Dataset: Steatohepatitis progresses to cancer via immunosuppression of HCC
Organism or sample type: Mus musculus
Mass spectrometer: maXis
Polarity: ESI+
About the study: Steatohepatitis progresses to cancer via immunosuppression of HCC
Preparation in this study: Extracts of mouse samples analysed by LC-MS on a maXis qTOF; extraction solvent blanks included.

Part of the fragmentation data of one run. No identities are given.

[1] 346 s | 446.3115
[84.045,0.156]
[119.085,0.229]
[130.047,0.201]
[148.059,1.000]
[256.044,0.159]
[281.249,0.204]
[299.263,0.311]
[379.287,0.162]
[411.676,0.159]
[446.309,0.585]

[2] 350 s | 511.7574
[279.040,0.149]
[335.026,0.092]
[425.098,0.075]
[481.088,0.245]
[491.245,0.208]
[491.464,0.098]
[500.244,1.000]
[500.749,0.544]
[501.245,0.147]
[502.743,0.093]

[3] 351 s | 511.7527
[121.099,0.145]
[176.158,0.147]
[184.079,0.206]
[457.329,0.127]
[481.084,0.231]
[500.247,1.000]
[500.747,0.642]
[501.199,0.160]
[501.247,0.236]
[509.344,0.157]

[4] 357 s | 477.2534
[177.165,0.107]
[281.246,0.095]
[413.233,0.209]
[414.243,0.100]
[431.243,0.435]
[432.249,0.112]
[449.256,1.000]
[450.260,0.367]
[458.296,0.098]
[475.315,0.102]

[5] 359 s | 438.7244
[170.997,0.093]
[201.007,0.072]
[261.027,0.121]
[279.039,0.160]
[335.030,0.255]
[418.208,0.071]
[427.215,1.000]
[427.719,0.313]
[428.219,0.063]
[438.728,0.061]

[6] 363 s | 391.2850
[109.067,0.208]
[133.103,0.208]
[207.135,0.215]
[215.179,0.170]
[353.251,0.249]
[355.261,0.637]
[371.259,0.354]
[373.272,0.368]
[389.269,1.000]
[391.280,0.670]

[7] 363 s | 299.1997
[84.080,0.115]
[117.996,0.115]
[145.103,0.224]
[151.075,0.109]
[169.165,0.124]
[193.097,0.100]
[265.091,0.103]
[279.229,0.199]
[291.205,0.151]
[299.199,1.000]

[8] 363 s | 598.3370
[162.055,0.959]
[163.060,0.078]
[190.049,0.249]
[199.146,0.040]
[208.060,1.000]
[209.065,0.061]
[355.264,0.040]
[373.273,0.060]
[580.339,0.047]
[598.344,0.187]

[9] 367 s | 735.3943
[189.165,0.352]
[203.183,0.299]
[217.032,0.364]
[281.050,0.384]
[409.347,0.610]
[437.338,0.812]
[438.343,0.566]
[455.346,1.000]
[456.350,0.399]
[735.396,0.375]

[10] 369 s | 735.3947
[135.115,0.202]
[141.017,0.394]
[149.132,0.293]
[189.161,0.303]
[245.027,0.215]
[409.341,0.387]
[410.337,0.219]
[437.343,1.000]
[455.362,0.303]
[456.351,0.347]

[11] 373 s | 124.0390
[79.056,0.053]
[124.039,1.000]

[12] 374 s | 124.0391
[116.073,0.049]
[124.041,1.000]

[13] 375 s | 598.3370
[162.056,0.866]
[163.061,0.113]
[190.049,0.260]
[208.060,1.000]
[209.063,0.192]
[529.279,0.079]
[547.299,0.131]
[565.305,0.108]
[575.289,0.460]
[598.337,0.191]

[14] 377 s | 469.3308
[107.085,0.273]
[119.085,0.227]
[159.116,0.264]
[185.130,0.239]
[193.156,0.236]
[275.162,0.260]
[451.287,0.242]
[451.317,0.233]
[455.308,0.315]
[469.328,1.000]

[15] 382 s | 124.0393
[80.050,0.049]
[124.039,1.000]

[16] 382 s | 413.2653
[273.220,0.209]
[339.218,0.158]
[375.137,0.158]
[378.337,0.158]
[395.295,0.288]
[397.308,0.274]
[398.311,0.205]
[411.240,0.247]
[411.338,0.195]
[413.270,1.000]

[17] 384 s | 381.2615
[89.042,0.015]
[290.182,0.016]
[327.195,0.017]
[341.141,0.015]
[361.254,0.020]
[363.304,0.020]
[379.207,0.028]
[379.238,0.051]
[379.341,0.021]
[381.261,1.000]

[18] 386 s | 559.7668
[183.108,0.266]
[229.150,0.266]
[249.041,0.302]
[441.162,0.231]
[451.067,0.412]
[507.366,0.266]
[539.246,0.266]
[548.255,1.000]
[548.762,0.286]
[549.768,0.427]

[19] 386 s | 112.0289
[81.013,0.130]
[84.025,0.179]
[93.021,0.715]
[97.023,0.188]
[100.013,0.130]
[106.016,0.217]
[109.089,0.077]
[112.030,1.000]

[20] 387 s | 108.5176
[77.998,0.237]
[87.008,0.433]
[95.012,0.299]
[96.011,1.000]

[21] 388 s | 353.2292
[79.873,0.161]
[136.940,0.111]
[169.121,0.161]
[183.989,0.124]
[185.080,0.111]
[186.213,0.138]
[210.923,0.114]
[271.150,0.148]
[308.125,0.154]
[353.230,1.000]

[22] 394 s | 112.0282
[88.005,0.452]
[93.022,0.470]
[97.007,0.078]
[98.990,0.087]
[99.050,0.146]
[106.015,0.119]
[106.030,0.132]
[109.018,0.265]
[110.013,0.105]
[112.029,1.000]

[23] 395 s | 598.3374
[146.058,0.109]
[162.054,0.386]
[190.050,0.192]
[208.060,1.000]
[286.080,0.083]
[355.265,0.190]
[356.271,0.234]
[562.316,0.079]
[575.325,0.083]
[598.342,0.107]

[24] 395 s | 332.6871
[218.147,0.409]
[227.154,0.587]
[240.149,0.498]
[249.140,0.239]
[262.138,1.000]
[271.142,0.525]
[272.139,0.266]
[273.146,0.274]
[280.151,0.332]
[312.168,0.359]

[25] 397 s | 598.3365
[162.055,0.633]
[163.058,0.034]
[190.048,0.207]
[208.060,1.000]
[209.065,0.081]
[254.201,0.037]
[337.254,0.036]
[355.263,0.431]
[356.266,0.076]
[580.326,0.052]

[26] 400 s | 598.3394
[162.055,0.704]
[190.048,0.204]
[208.058,1.000]
[327.684,0.144]
[355.264,0.612]
[356.266,0.155]
[562.311,0.144]
[573.271,0.138]
[595.345,0.141]
[595.409,0.141]

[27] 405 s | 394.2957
[83.086,0.013]
[96.046,0.171]
[164.075,0.008]
[189.130,0.008]
[273.186,0.010]
[345.363,0.009]
[383.370,0.008]
[392.283,0.009]
[392.326,0.020]
[394.295,1.000]

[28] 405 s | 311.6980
[121.101,0.240]
[235.152,0.403]
[241.155,0.219]
[244.162,0.342]
[253.164,0.409]
[259.164,0.286]
[288.681,0.610]
[289.184,0.651]
[300.189,1.000]
[300.693,0.593]

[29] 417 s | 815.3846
[257.029,0.044]
[359.022,0.058]
[361.036,0.094]
[377.031,0.151]
[439.360,0.088]
[440.274,0.048]
[440.360,0.067]
[811.432,0.040]
[812.449,0.081]
[815.383,1.000]

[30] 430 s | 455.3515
[84.081,0.416]
[95.086,0.305]
[157.101,0.321]
[229.049,0.305]
[299.257,0.332]
[311.252,0.400]
[415.216,0.379]
[437.346,0.537]
[453.392,0.316]
[455.347,1.000]

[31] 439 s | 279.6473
[86.098,0.348]
[104.107,1.000]
[112.992,0.387]
[125.003,0.326]
[136.930,0.311]
[162.947,0.366]
[184.072,0.942]
[198.967,0.244]
[240.098,0.482]
[261.114,0.287]

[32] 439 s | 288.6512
[184.073,1.000]
[196.927,0.324]
[206.928,0.257]
[233.077,0.590]
[240.100,0.838]
[255.999,0.586]
[256.028,0.271]
[258.113,0.243]
[278.161,0.310]
[287.136,0.476]

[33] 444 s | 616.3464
[121.098,0.131]
[207.003,0.207]
[225.028,0.117]
[243.020,0.128]
[286.068,0.846]
[492.284,0.134]
[573.291,0.137]
[596.227,0.111]
[613.307,0.155]
[616.349,1.000]

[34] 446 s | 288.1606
[124.998,0.210]
[154.947,0.219]
[184.071,0.911]
[198.966,0.219]
[240.098,1.000]
[267.874,0.201]
[268.152,0.661]
[277.155,0.973]
[277.694,0.223]
[286.171,0.219]

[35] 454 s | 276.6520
[109.102,0.960]
[112.085,0.640]
[112.991,0.980]
[118.921,0.660]
[131.003,1.000]
[180.956,0.760]
[182.935,0.760]
[229.207,0.660]
[267.867,0.660]
[271.987,0.740]

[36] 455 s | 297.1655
[83.086,0.569]
[95.086,0.669]
[184.078,0.530]
[196.929,0.470]
[206.924,0.550]
[214.939,0.623]
[239.232,0.517]
[240.100,1.000]
[256.003,0.708]
[286.157,0.722]

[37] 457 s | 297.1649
[95.084,0.556]
[239.125,0.385]
[239.233,0.659]
[249.740,0.400]
[255.000,0.504]
[256.007,1.000]
[266.156,0.496]
[277.143,0.407]
[278.293,0.385]
[294.152,0.563]

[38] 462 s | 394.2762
[81.071,0.357]
[109.098,0.411]
[121.104,0.429]
[122.029,0.965]
[123.116,0.822]
[135.119,0.866]
[149.132,1.000]
[163.145,0.402]
[175.146,0.375]
[262.123,0.438]

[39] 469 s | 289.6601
[81.072,0.216]
[123.118,0.166]
[167.025,0.158]
[214.962,0.170]
[237.993,0.305]
[240.099,1.000]
[256.009,0.487]
[257.004,0.182]
[258.002,0.185]
[258.117,0.174]

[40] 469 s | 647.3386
[127.038,0.041]
[171.005,0.066]
[173.021,0.060]
[207.004,0.280]
[243.023,0.098]
[281.043,0.179]
[317.062,1.000]
[318.062,0.078]
[629.329,0.047]
[644.271,0.051]

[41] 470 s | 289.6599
[95.089,0.266]
[104.110,0.376]
[136.930,0.248]
[165.021,0.280]
[184.073,0.913]
[196.925,0.339]
[214.937,0.381]
[240.103,1.000]
[256.004,0.257]
[270.011,0.261]

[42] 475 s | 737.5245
[245.152,0.146]
[275.204,0.146]
[293.211,0.179]
[311.221,0.151]
[347.241,0.142]
[355.261,1.000]
[356.267,0.250]
[683.489,0.117]
[701.498,0.392]
[702.511,0.112]

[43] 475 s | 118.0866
[116.970,0.061]
[117.937,0.167]
[117.958,0.073]
[118.086,1.000]

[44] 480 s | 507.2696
[104.108,0.159]
[124.998,0.040]
[176.992,0.130]
[184.072,0.346]
[185.081,0.039]
[195.002,0.256]
[313.272,0.179]
[365.297,0.034]
[415.220,0.049]
[507.270,1.000]

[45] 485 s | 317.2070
[234.147,0.105]
[235.105,0.083]
[247.078,0.085]
[273.151,0.078]
[275.163,0.197]
[276.934,0.102]
[282.115,0.080]
[286.162,0.078]
[299.215,0.078]
[317.206,1.000]

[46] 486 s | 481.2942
[98.985,0.319]
[123.116,0.122]
[155.009,0.994]
[173.023,0.571]
[229.045,0.426]
[247.053,0.174]
[313.272,1.000]
[449.264,0.141]
[478.351,0.166]
[481.295,0.855]

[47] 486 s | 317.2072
[83.086,0.097]
[97.100,0.132]
[133.969,0.097]
[189.086,0.101]
[206.978,0.111]
[276.920,0.104]
[279.111,0.132]
[289.134,0.097]
[296.696,0.132]
[317.204,1.000]

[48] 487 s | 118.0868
[98.984,0.069]
[118.086,1.000]

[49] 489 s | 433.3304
[113.061,0.107]
[161.136,0.176]
[255.208,0.251]
[273.219,0.591]
[274.224,0.157]
[347.180,0.085]
[395.285,0.102]
[415.318,0.304]
[431.310,0.107]
[433.327,1.000]

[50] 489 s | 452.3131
[123.110,0.179]
[151.040,0.358]
[280.296,0.507]
[299.196,0.184]
[393.310,0.199]
[415.285,0.184]
[416.246,0.204]
[434.325,0.209]
[450.359,0.199]
[452.317,1.000]

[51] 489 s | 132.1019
[85.917,0.056]
[86.098,1.000]
[87.096,0.087]
[97.074,0.062]
[100.016,0.053]
[111.027,0.109]
[113.017,0.070]
[114.096,0.070]
[132.100,0.995]

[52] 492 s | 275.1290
[123.119,0.237]
[135.112,0.271]
[136.931,1.000]
[172.955,0.407]
[212.061,0.305]
[228.978,0.508]
[246.992,0.652]
[255.131,0.390]
[272.022,0.271]
[275.133,0.271]

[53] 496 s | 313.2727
[85.102,0.096]
[97.102,0.098]
[109.029,0.094]
[118.926,0.128]
[147.033,0.109]
[156.036,0.177]
[254.129,0.173]
[275.148,0.226]
[297.204,0.143]
[313.274,1.000]

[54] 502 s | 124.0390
[84.040,0.048]
[109.941,0.048]
[114.970,0.053]
[124.042,1.000]

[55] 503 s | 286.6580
[131.004,0.161]
[149.011,0.130]
[155.025,0.080]
[165.042,0.152]
[167.021,0.118]
[192.100,0.078]
[266.149,0.821]
[267.979,0.085]
[275.152,1.000]
[278.121,0.085]

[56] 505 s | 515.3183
[339.291,0.026]
[340.293,0.223]
[341.300,0.034]
[342.301,0.019]
[476.294,0.017]
[494.289,0.016]
[506.798,0.019]
[512.317,0.018]
[513.317,0.019]
[515.321,1.000]

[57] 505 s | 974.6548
[216.058,0.022]
[310.309,0.050]
[341.306,0.293]
[342.307,0.070]
[464.311,0.073]
[465.322,0.020]
[482.251,0.030]
[482.324,1.000]
[483.327,0.264]
[484.328,0.055]

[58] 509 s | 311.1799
[135.116,0.664]
[154.990,0.944]
[222.778,0.580]
[223.999,0.710]
[237.991,0.841]
[240.099,0.972]
[256.006,0.935]
[282.160,0.598]
[300.178,0.589]
[309.133,1.000]

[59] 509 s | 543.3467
[86.097,0.048]
[104.108,0.452]
[146.982,0.088]
[184.076,0.040]
[341.304,0.114]
[477.233,0.040]
[487.279,1.000]
[488.282,0.135]
[524.369,0.063]
[543.346,0.359]

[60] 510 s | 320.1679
[136.932,0.603]
[162.949,0.578]
[184.071,0.675]
[198.968,0.518]
[265.249,0.494]
[283.259,0.482]
[291.169,0.795]
[299.694,0.626]
[310.153,0.506]
[311.180,1.000]

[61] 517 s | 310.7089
[161.130,0.074]
[231.161,0.141]
[240.163,0.384]
[249.169,0.189]
[287.694,0.071]
[292.266,0.095]
[299.201,1.000]
[299.704,0.483]
[308.203,0.176]
[308.707,0.125]

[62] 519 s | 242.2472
[97.105,0.030]
[101.086,0.036]
[134.974,0.032]
[177.140,0.027]
[178.958,0.022]
[187.198,0.028]
[196.970,0.022]
[222.157,0.033]
[230.904,0.035]
[242.247,1.000]

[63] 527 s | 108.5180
[84.048,0.188]
[87.005,1.000]
[90.950,0.158]
[93.021,0.256]
[94.013,0.233]
[95.012,0.391]
[96.010,0.880]
[106.014,0.218]

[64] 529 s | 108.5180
[87.006,1.000]
[90.946,0.481]
[95.015,0.593]
[97.012,0.241]
[98.015,0.463]
[99.948,0.370]

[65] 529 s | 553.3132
[117.055,0.571]
[118.058,0.064]
[155.013,0.048]
[184.071,0.073]
[339.289,1.000]
[340.291,0.137]
[381.301,0.052]
[517.289,0.236]
[550.387,0.070]
[551.391,0.061]

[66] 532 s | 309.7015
[230.150,0.234]
[239.155,0.619]
[248.160,0.463]
[266.171,0.127]
[286.685,0.214]
[298.195,1.000]
[298.694,0.542]
[299.204,0.259]
[307.202,0.330]
[307.706,0.228]

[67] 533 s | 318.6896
[113.965,0.249]
[131.975,0.198]
[139.986,1.000]
[147.115,0.201]
[153.994,0.249]
[154.987,0.330]
[206.172,0.256]
[226.170,0.194]
[232.181,0.776]
[308.206,0.234]

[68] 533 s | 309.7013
[135.117,0.096]
[239.157,0.211]
[240.158,0.078]
[248.162,0.237]
[249.168,0.094]
[295.688,0.108]
[298.193,1.000]
[298.693,0.449]
[307.193,0.172]
[307.696,0.146]

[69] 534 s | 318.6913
[113.967,0.236]
[119.089,0.225]
[139.988,1.000]
[141.985,0.298]
[187.155,0.196]
[207.174,0.229]
[232.180,0.375]
[247.142,0.404]
[277.172,0.178]
[297.172,0.258]

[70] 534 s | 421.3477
[95.085,0.360]
[121.102,0.182]
[155.011,0.364]
[183.044,0.360]
[201.166,0.190]
[203.178,0.178]
[215.130,0.166]
[419.303,0.217]
[419.343,0.237]
[421.342,1.000]

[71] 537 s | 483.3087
[98.985,0.361]
[155.010,1.000]
[173.021,0.292]
[229.046,0.573]
[311.295,0.113]
[409.272,0.225]
[473.348,0.222]
[473.848,0.175]
[481.351,0.138]
[483.309,0.730]

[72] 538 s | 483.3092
[98.986,0.154]
[155.012,1.000]
[173.023,0.212]
[229.047,0.723]
[409.266,0.173]
[459.841,0.073]
[460.345,0.120]
[481.294,0.116]
[481.345,0.081]
[483.306,0.730]

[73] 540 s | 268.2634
[81.072,0.100]
[142.124,0.208]
[165.932,0.175]
[174.898,0.097]
[201.109,0.115]
[203.136,0.138]
[220.907,0.190]
[229.126,0.093]
[261.937,0.115]
[268.265,1.000]

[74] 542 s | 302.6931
[97.990,0.063]
[121.102,0.072]
[191.127,0.072]
[203.150,0.064]
[250.160,0.099]
[280.180,0.192]
[291.185,1.000]
[291.688,0.444]
[292.191,0.130]
[300.189,0.120]

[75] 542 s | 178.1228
[74.928,0.112]
[79.054,0.091]
[91.058,0.097]
[110.038,0.088]
[116.969,0.100]
[119.047,0.088]
[128.952,0.079]
[130.999,0.070]
[132.085,0.091]
[178.120,1.000]

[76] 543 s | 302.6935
[201.163,0.055]
[232.146,0.063]
[280.177,0.108]
[288.683,0.070]
[289.184,0.071]
[291.185,1.000]
[291.688,0.377]
[292.189,0.081]
[293.196,0.054]
[300.188,0.083]

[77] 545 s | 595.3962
[86.099,0.076]
[97.026,0.399]
[228.982,0.064]
[370.895,0.060]
[551.267,0.183]
[587.789,0.062]
[593.274,0.061]
[593.366,0.062]
[593.404,0.166]
[595.392,1.000]

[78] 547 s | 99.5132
[78.000,0.281]
[87.005,0.479]
[88.004,0.896]
[89.004,0.354]
[96.009,0.292]
[97.008,1.000]

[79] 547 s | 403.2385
[174.093,0.069]
[188.107,0.123]
[202.123,0.121]
[213.114,0.065]
[216.138,0.056]
[228.136,0.224]
[373.191,0.245]
[387.211,0.057]
[388.216,0.087]
[403.238,1.000]

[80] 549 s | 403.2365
[174.090,0.097]
[176.103,0.065]
[188.105,0.194]
[202.122,0.087]
[213.115,0.068]
[228.138,0.153]
[359.174,0.057]
[373.190,0.184]
[388.211,0.107]
[403.238,1.000]

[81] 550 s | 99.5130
[87.006,0.804]
[88.007,0.343]
[90.009,0.304]
[96.009,1.000]
[97.010,0.755]
[97.992,0.196]
[98.008,0.735]

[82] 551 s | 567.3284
[131.070,0.856]
[132.078,0.044]
[145.089,0.047]
[339.289,1.000]
[340.290,0.205]
[395.316,0.059]
[425.338,0.143]
[426.338,0.055]
[531.311,0.451]
[532.309,0.112]

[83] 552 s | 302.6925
[95.088,0.293]
[119.087,0.346]
[154.941,0.228]
[250.157,0.445]
[259.164,0.198]
[289.167,0.221]
[289.178,0.278]
[291.192,1.000]
[291.682,0.418]
[300.190,0.437]

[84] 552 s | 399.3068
[132.986,0.029]
[184.072,0.043]
[217.103,0.030]
[229.190,0.033]
[299.156,0.035]
[333.209,0.031]
[381.247,0.030]
[397.240,0.031]
[397.310,0.152]
[399.308,1.000]

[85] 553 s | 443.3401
[149.131,0.051]
[155.013,0.068]
[163.149,0.049]
[171.118,0.051]
[189.160,0.167]
[247.242,0.050]
[397.352,0.138]
[403.794,0.044]
[425.348,0.062]
[443.335,1.000]

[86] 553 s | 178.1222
[95.090,0.080]
[119.049,0.172]
[156.980,0.092]
[162.143,0.136]
[166.018,0.092]
[167.020,0.120]
[178.121,1.000]

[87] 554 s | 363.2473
[155.986,0.104]
[157.070,0.071]
[195.133,0.051]
[206.996,0.056]
[263.091,0.050]
[263.125,0.062]
[318.142,0.051]
[361.148,0.105]
[361.235,0.612]
[363.250,1.000]

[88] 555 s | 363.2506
[199.002,0.102]
[267.086,0.097]
[287.220,0.081]
[317.179,0.427]
[319.237,0.081]
[335.190,0.245]
[336.195,0.226]
[361.176,0.093]
[361.236,0.587]
[363.248,1.000]

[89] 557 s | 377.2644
[123.045,1.000]
[124.043,0.064]
[137.059,0.088]
[305.250,0.085]
[317.181,0.074]
[333.242,0.987]
[334.247,0.159]
[335.190,0.112]
[361.309,0.094]
[377.268,0.254]

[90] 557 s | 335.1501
[140.982,0.188]
[174.988,0.221]
[185.008,0.185]
[186.982,0.182]
[199.004,0.202]
[225.040,0.290]
[227.053,0.232]
[279.096,0.304]
[333.148,0.489]
[335.154,1.000]

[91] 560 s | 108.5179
[86.007,0.247]
[87.007,1.000]
[94.022,0.432]
[96.010,0.815]
[96.026,0.432]
[97.009,0.321]

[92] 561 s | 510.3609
[142.026,1.000]
[145.032,0.152]
[147.117,0.205]
[245.041,0.155]
[341.306,0.652]
[365.321,0.275]
[366.318,0.219]
[369.347,0.601]
[370.342,0.228]
[510.356,0.643]

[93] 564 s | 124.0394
[116.974,0.028]
[124.040,1.000]

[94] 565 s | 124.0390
[115.966,0.052]
[124.040,1.000]

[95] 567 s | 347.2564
[145.105,0.053]
[182.829,0.067]
[256.823,0.057]
[277.117,0.076]
[277.700,0.082]
[286.782,0.057]
[289.991,0.057]
[302.786,0.078]
[316.164,0.059]
[347.253,1.000]

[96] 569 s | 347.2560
[140.983,0.099]
[157.022,0.086]
[178.130,0.103]
[181.156,0.099]
[188.947,0.106]
[210.939,0.113]
[211.160,0.110]
[286.168,0.096]
[345.239,0.223]
[347.255,1.000]

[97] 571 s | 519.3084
[176.990,0.205]
[191.180,0.055]
[195.005,0.185]
[251.026,0.227]
[432.349,0.050]
[440.354,0.047]
[458.324,0.078]
[513.342,0.057]
[517.387,0.096]
[519.305,1.000]

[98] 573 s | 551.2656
[131.071,0.358]
[267.061,0.095]
[299.198,0.061]
[369.335,0.092]
[435.223,0.119]
[451.249,0.054]
[463.213,0.086]
[523.268,0.135]
[549.382,0.056]
[551.266,1.000]

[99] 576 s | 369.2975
[86.098,0.181]
[132.101,0.257]
[191.143,0.067]
[209.111,0.060]
[214.129,0.080]
[263.185,0.064]
[311.289,0.080]
[314.659,0.103]
[340.960,0.062]
[369.296,1.000]

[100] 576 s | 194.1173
[116.968,0.072]
[135.043,0.245]
[152.948,0.116]
[154.965,0.118]
[175.152,0.077]
[194.119,1.000]
